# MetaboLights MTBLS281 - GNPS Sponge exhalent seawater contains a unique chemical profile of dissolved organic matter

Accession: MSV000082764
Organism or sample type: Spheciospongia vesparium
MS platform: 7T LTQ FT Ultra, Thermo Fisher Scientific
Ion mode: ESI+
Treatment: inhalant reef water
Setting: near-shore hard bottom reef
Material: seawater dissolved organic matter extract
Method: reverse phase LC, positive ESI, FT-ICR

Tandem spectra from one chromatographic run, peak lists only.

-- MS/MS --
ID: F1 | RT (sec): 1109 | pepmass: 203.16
#1 185.0361/100
#2 143.0014/60
#3 175.0746/55
#4 161.0991/50
#5 146.9853/28
#6 133.0188/25
#7 157.1385/22
#8 159.1387/14
#9 161.9660/12
#10 188.0654/11

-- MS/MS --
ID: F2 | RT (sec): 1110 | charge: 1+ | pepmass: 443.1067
#1 425.0086/100
#2 297.2069/17
#3 315.1496/16
#4 397.1457/15
#5 407.2668/13
#6 424.0701/11
#7 316.2518/7
#8 383.1849/6
#9 298.2958/5
#10 379.2333/5

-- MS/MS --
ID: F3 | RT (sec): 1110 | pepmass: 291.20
#1 273.0810/100
#2 245.1621/20
#3 255.0479/13
#4 259.1704/11
#5 231.0683/10
#6 263.1485/9
#7 249.1171/8
#8 274.0528/7
#9 247.2428/7
#10 233.1859/5

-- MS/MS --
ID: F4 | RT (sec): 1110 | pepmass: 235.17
#1 217.0550/100
#2 179.0163/38
#3 175.0218/16
#4 192.9971/13
#5 189.2013/12
#6 207.0874/10
#7 199.1035/8
#8 173.1064/5
#9 218.0354/5
#10 123.0555/4

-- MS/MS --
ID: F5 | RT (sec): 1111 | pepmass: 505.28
#1 487.1737/100
#2 469.0920/16
#3 459.1856/13
#4 451.2528/10
#5 461.1237/10
#6 488.0146/7
#7 377.2766/7
#8 441.2032/6
#9 472.8584/5
#10 460.0689/5

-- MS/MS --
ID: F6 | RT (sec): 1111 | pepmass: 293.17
#1 275.1504/100
#2 247.0906/14
#3 219.1593/12
#4 257.1461/12
#5 265.1924/8
#6 233.1586/6
#7 276.0511/6
#8 249.1633/6
#9 251.1446/4
#10 258.0440/4

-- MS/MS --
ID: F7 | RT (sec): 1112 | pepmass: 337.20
#1 319.0700/100
#2 301.0711/24
#3 291.1841/20
#4 320.0578/8
#5 277.2372/6
#6 293.2502/6
#7 292.0921/6
#8 209.0867/5
#9 309.1292/5
#10 256.0181/4

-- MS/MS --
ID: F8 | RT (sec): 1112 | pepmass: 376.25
#1 331.2136/100
#2 358.0977/70
#3 359.1669/39
#4 330.2137/16
#5 357.0481/14
#6 313.0549/11
#7 332.1203/9
#8 340.0887/8
#9 341.1430/6
#10 314.1215/5

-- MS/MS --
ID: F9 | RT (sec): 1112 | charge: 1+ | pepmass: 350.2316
#1 332.0999/100
#2 333.1120/51
#3 305.1746/27
#4 315.0791/15
#5 314.1607/12
#6 304.0739/9
#7 322.1691/8
#8 286.1092/6
#9 306.0573/6
#10 306.9279/6

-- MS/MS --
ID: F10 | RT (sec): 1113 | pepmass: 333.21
#1 315.1115/100
#2 287.0870/15
#3 297.0147/15
#4 188.0238/12
#5 273.1661/9
#6 143.9251/7
#7 301.1162/6
#8 289.2565/5
#9 269.0992/5
#10 215.9404/5

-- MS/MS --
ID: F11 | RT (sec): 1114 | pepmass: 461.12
#1 443.0387/100
#2 442.1904/25
#3 425.0992/23
#4 415.1068/17
#5 315.1826/9
#6 415.9957/8
#7 397.0493/8
#8 443.9808/8
#9 424.2554/7
#10 401.2448/6

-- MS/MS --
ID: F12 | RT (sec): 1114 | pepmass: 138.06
#1 95.9623/100
#2 96.8776/79
#3 120.0303/35
#4 109.8559/25
#5 121.0148/21
#6 95.0313/20
#7 68.9904/14
#8 116.9077/8
#9 108.9070/8
#10 111.0053/7

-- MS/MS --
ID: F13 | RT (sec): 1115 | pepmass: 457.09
#1 439.0888/100
#2 329.0709/42
#3 311.1226/35
#4 438.1850/28
#5 283.1219/20
#6 421.1384/19
#7 410.9958/15
#8 393.1261/11
#9 413.2192/8
#10 440.0781/7

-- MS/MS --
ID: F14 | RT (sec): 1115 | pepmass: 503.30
#1 485.0959/100
#2 467.2468/21
#3 486.1354/12
#4 375.1181/11
#5 457.2448/10
#6 439.0005/7
#7 403.3049/6
#8 449.4064/5
#9 443.1369/5
#10 357.2617/4

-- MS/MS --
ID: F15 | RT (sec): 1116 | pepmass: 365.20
#1 347.0258/100
#2 329.0646/16
#3 319.1721/16
#4 348.0452/11
#5 320.0794/9
#6 287.1354/8
#7 346.2289/7
#8 306.9802/7
#9 321.2783/6
#10 305.1953/6

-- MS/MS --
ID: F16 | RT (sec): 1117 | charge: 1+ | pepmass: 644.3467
#1 562.1623/100
#2 580.1970/69
#3 301.1508/69
#4 626.0189/58
#5 627.1194/43
#6 608.0497/43
#7 333.1247/25
#8 608.8493/24
#9 612.1104/22
#10 517.2136/21

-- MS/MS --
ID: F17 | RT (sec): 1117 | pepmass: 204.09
#1 185.9801/100
#2 125.9698/53
#3 167.9337/36
#4 204.0905/27
#5 162.0350/10
#6 137.9994/10
#7 144.0175/9
#8 158.1161/5
#9 187.0247/4
#10 84.0393/3

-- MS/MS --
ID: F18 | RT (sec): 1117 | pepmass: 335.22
#1 317.0298/100
#2 299.1270/15
#3 289.2422/13
#4 275.1851/6
#5 318.0047/4
#6 271.3146/3
#7 305.2794/3
#8 281.1072/2
#9 316.3536/2
#10 245.2478/2

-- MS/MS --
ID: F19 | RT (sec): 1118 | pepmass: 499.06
#1 480.9671/100
#2 480.1892/20
#3 371.2772/14
#4 353.0923/14
#5 455.2537/11
#6 321.1480/10
#7 463.1726/9
#8 453.0447/8
#9 448.8103/6
#10 454.2413/5

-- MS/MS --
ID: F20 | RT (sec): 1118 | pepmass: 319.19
#1 301.1034/100
#2 273.1203/18
#3 283.0630/15
#4 259.1386/8
#5 255.2120/4
#6 191.0097/3
#7 213.2593/3
#8 223.2480/3
#9 301.9803/3
#10 231.1214/3

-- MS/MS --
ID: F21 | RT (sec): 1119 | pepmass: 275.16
#1 257.1028/100
#2 229.1501/36
#3 239.0383/12
#4 211.1720/9
#5 247.0900/7
#6 215.2556/6
#7 245.1470/6
#8 187.0340/5
#9 185.0142/5
#10 200.9990/5

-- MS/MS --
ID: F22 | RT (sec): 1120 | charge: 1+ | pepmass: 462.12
#1 443.1346/100
#2 444.0829/65
#3 425.1145/18
#4 426.1551/18
#5 316.2107/16
#6 417.1762/15
#7 298.0959/14
#8 442.4419/14
#9 415.2219/12
#10 444.9291/11

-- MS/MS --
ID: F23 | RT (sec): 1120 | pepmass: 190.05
#1 148.9106/100
#2 172.0024/24
#3 162.0206/15
#4 173.0915/7
#5 168.9837/6
#6 147.1569/6
#7 143.9061/5
#8 147.9419/3
#9 175.1148/3
#10 127.8894/3

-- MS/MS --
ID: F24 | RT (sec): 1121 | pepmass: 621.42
#1 603.1658/100
#2 585.2383/36
#3 604.0401/31
#4 577.3265/26
#5 563.4631/21
#6 575.0014/19
#7 493.3229/17
#8 576.3452/17
#9 505.3496/15
#10 389.3874/14

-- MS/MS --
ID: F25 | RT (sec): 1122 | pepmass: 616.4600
#1 599.0950/100
#2 598.2294/42
#3 348.8782/10
#4 291.0955/9
#5 580.2311/9
#6 581.2115/8
#7 570.5727/7
#8 554.3128/7
#9 553.8018/6
#10 541.0426/5

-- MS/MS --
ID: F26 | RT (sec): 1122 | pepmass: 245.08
#1 227.1251/100
#2 217.0017/33
#3 185.1009/17
#4 199.1048/16
#5 202.9249/14
#6 227.9601/12
#7 226.2322/10
#8 201.0943/9
#9 209.1408/8
#10 202.0831/7

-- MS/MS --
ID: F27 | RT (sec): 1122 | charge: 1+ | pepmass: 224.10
#1 177.9695/100
#2 177.0302/27
#3 206.0074/10
#4 165.0195/5
#5 182.9607/5
#6 205.0855/4
#7 196.0001/2

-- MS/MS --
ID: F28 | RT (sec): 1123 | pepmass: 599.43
#1 580.9932/100
#2 582.0069/52
#3 563.2542/37
#4 555.2054/36
#5 563.9581/16
#6 553.3976/14
#7 427.0243/14
#8 471.1778/13
#9 535.1614/12
#10 541.3484/10

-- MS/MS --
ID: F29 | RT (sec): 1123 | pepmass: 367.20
#1 349.0152/100
#2 352.1560/81
#3 321.1349/30
#4 353.2900/26
#5 331.2386/14
#6 348.2039/12
#7 302.9079/10
#8 337.0963/9
#9 350.2667/8
#10 307.2117/7

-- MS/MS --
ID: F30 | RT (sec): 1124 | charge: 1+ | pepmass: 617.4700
#1 599.1310/100
#2 600.1368/62
#3 581.2825/20
#4 571.3452/18
#5 470.9592/16
#6 580.6651/13
#7 489.1996/11
#8 553.1814/9
#9 582.0881/8
#10 571.9888/7
